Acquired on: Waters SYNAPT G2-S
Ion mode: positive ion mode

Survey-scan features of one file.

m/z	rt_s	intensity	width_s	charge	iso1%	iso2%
238.938	292	1.6e2	25	-	-	-
246.862	292	1.6e2	28	-	-	-
290.858	297	1.7e3	197	-	-	-
250.900	297	1.6e3	84	-	-	-
114.971	297	1.3e3	233	-	-	-
177.128	297	4.9e2	28	-	-	-
242.893	297	4.4e2	41	-	-	-
239.090	297	3.6e2	53	-	-	-
171.099	297	3.2e2	16	-	-	-
493.261	297	3.0e2	31	-	-	-
273.890	297	2.8e2	61	-	-	-
158.119	297	2.6e2	44	-	-	-
130.009	297	2.5e2	53	-	-	-
260.885	297	2.1e2	36	-	-	-
285.882	297	1.9e2	41	-	-	-
167.918	300	2.1e3	282	-	-	-
126.972	300	1.8e3	221	-	-	-
193.915	300	5.2e2	53	-	-	-
246.896	300	4.8e2	31	-	-	-
196.887	300	4.4e2	60	-	-	-
192.922	300	4.0e2	36	-	-	-
143.981	300	3.8e2	77	-	-	-
230.891	300	3.5e2	105	-	-	-
217.885	300	3.5e2	88	-	-	-
210.941	300	2.9e2	36	-	-	-
292.860	300	2.8e2	60	-	-	-
126.961	300	2.7e2	48	-	-	-
156.964	300	2.7e2	48	-	-	-
193.940	300	2.7e2	33	-	-	-
212.882	300	2.6e2	56	-	-	-
402.805	300	2.3e2	40	-	-	-
100.957	305	2.5e3	248	-	-	-
236.939	305	2.0e3	209	-	-	-
117.935	305	1.6e3	169	-	-	-
229.141	305	1.5e3	21	-	-	-
309.937	305	1.2e3	169	-	-	-
142.967	305	1.0e3	180	-	-	-
405.244	305	9.6e2	31	-	-	-
179.917	305	7.1e2	172	-	-	-
375.851	305	3.1e2	53	-	-	-
216.932	305	2.8e2	28	-	-	-
125.964	305	2.4e2	21	-	-	-
201.074	305	2.3e2	60	-	-	-
161.096	308	9.1e2	16	-	-	-
286.921	308	9.0e2	76	-	-	-
523.307	308	5.8e2	28	-	-	-
164.921	308	4.2e2	105	-	-	-
133.065	308	4.0e2	28	-	-	-
168.918	308	3.0e2	61	-	-	-
308.869	308	2.5e2	92	-	-	-
100.933	308	2.4e2	28	-	-	-
195.929	308	2.3e2	36	-	-	-
387.825	308	2.2e2	33	-	-	-
153.919	308	2.0e2	25	-	-	-
208.944	313	2.8e3	230	-	-	-
270.908	313	5.4e2	92	-	-	-
197.911	313	5.2e2	40	-	-	-
217.860	313	4.8e2	76	-	-	-
214.917	313	4.4e2	56	-	-	-
108.962	313	3.8e2	56	-	-	-
250.954	313	3.4e2	51	-	-	-
258.886	313	3.2e2	31	-	-	-
132.955	313	3.0e2	28	-	-	-
189.945	313	1.6e2	28	-	-	-
178.124	313	1.5e2	36	-	-	-
311.934	313	1.3e2	28	-	-	-
136.922	316	6.1e2	33	-	-	-
209.944	316	5.2e2	40	-	-	-
834.247	316	2.7e2	48	-	-	-
127.978	316	2.0e2	20	-	-	-
220.927	316	1.8e2	33	-	-	-
184.886	320	1.6e3	84	-	-	-
181.933	320	1.4e3	84	-	-	-
282.220	320	3.9e2	33	-	-	-
182.962	320	2.4e2	48	-	-	-
131.970	320	2.0e2	44	-	-	-
177.958	320	1.9e2	28	-	-	-
189.935	320	1.8e2	23	-	-	-
218.928	325	2.3e3	205	-	-	-
279.865	325	5.5e2	59	-	-	-
615.077	325	3.8e2	23	-	-	-
215.890	328	6.5e2	91	-	-	-
227.884	328	6.1e2	197	-	-	-
159.957	328	5.3e2	49	-	-	-
177.949	328	5.1e2	31	-	-	-
246.894	328	4.9e2	20	-	-	-
156.043	328	4.2e2	41	-	-	-
357.843	328	4.0e2	73	-	-	-
193.131	328	3.8e2	36	-	-	-
182.057	328	2.1e2	61	-	-	-
245.894	333	2.4e3	84	-	-	-
188.938	333	5.2e2	101	-	-	-
193.917	333	4.7e2	40	-	-	-
822.260	333	4.5e2	36	-	-	-
101.965	333	3.6e2	181	-	-	-
419.222	333	3.4e2	41	-	-	-
783.285	333	2.4e2	21	-	-	-
213.922	336	5.9e2	190	-	-	-
220.112	336	5.9e2	28	-	-	-
116.973	336	5.9e2	13	-	-	-
